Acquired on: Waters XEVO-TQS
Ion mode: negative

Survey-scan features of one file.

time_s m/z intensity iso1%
486 194.619 1.1e7 -
486 194.555 9.1e6 -
486 194.491 7.6e6 -
486 254.862 6.7e6 -
486 194.427 6.7e6 -
486 254.670 6.5e6 -
486 254.798 5.6e6 -
486 158.832 5.5e6 -
486 174.389 5.5e6 -
486 194.363 5.1e6 -
486 195.324 4.8e6 -
486 195.260 4.7e6 -
486 314.847 3.5e6 -
486 158.896 3.1e6 -
486 159.024 3.1e6 -
486 314.718 2.9e6 -
486 158.639 2.5e6 -
486 216.450 2.4e6 -
486 314.975 2.2e6 -
486 314.526 2.1e6 -
486 314.782 1.8e6 -
486 314.334 1.7e6 -
486 314.462 1.7e6 -
486 253.197 1.7e6 -
489 219.011 1.1e7 -
489 115.360 1.0e7 -
489 114.400 7.6e6 -
489 175.093 6.2e6 -
489 70.671 5.1e6 -
489 238.921 5.1e6 -
489 239.113 4.9e6 -
489 238.665 4.7e6 -
489 238.857 4.7e6 -
489 238.793 4.4e6 -
489 254.734 4.2e6 -
489 70.735 4.1e6 -
489 254.606 4.1e6 -
489 254.542 4.1e6 -
489 239.177 3.2e6 -
489 238.729 3.1e6 -
489 238.601 2.8e6 -
489 178.486 1.7e6 -
489 450.302 1.3e6 -
494 467.073 2.7e6 -
497 116.961 8.8e6 -
497 117.025 8.1e6 -
497 117.089 7.0e6 -
497 116.833 5.5e6 -
497 116.640 4.1e6 -
497 116.576 3.5e6 -
497 466.561 2.0e6 -
497 252.685 1.8e6 -
497 224.965 1.4e6 -
499 116.897 6.4e6 -
499 150.829 3.5e6 -
502 196.348 1.1e7 -
502 197.885 6.6e6 -
502 198.909 5.1e6 -
502 199.101 5.0e6 -
502 199.165 4.7e6 -
502 198.653 4.2e6 -
502 197.949 3.7e6 -
502 198.013 3.6e6 -
502 211.137 3.5e6 -
502 211.265 3.2e6 -
502 198.845 2.7e6 -
502 154.990 2.3e6 -
502 210.497 1.8e6 -
502 211.777 1.6e6 -
502 314.590 1.1e6 -
504 190.074 1.1e7 -
504 189.754 1.1e7 -
504 189.882 1.0e7 -
504 190.010 9.9e6 -
504 190.266 8.1e6 -
504 466.497 4.3e6 -
504 178.870 4.2e6 -
504 164.658 4.0e6 -
504 211.073 3.8e6 -
504 210.945 3.7e6 -
504 211.009 3.4e6 -
504 211.329 3.2e6 -
504 210.881 2.6e6 -
504 466.625 2.5e6 -
504 466.369 2.2e6 -
504 467.137 2.2e6 -
504 466.433 2.1e6 -
504 466.817 2.0e6 -
504 210.561 1.9e6 -
504 111.070 1.8e6 -
507 190.650 1.2e7 -
507 191.226 1.1e7 -
507 190.714 1.1e7 -
507 189.946 1.0e7 -
507 190.138 9.8e6 -
507 189.818 9.6e6 -
507 190.586 9.2e6 -
507 190.522 9.0e6 -
507 189.690 7.9e6 -
507 190.458 7.1e6 -
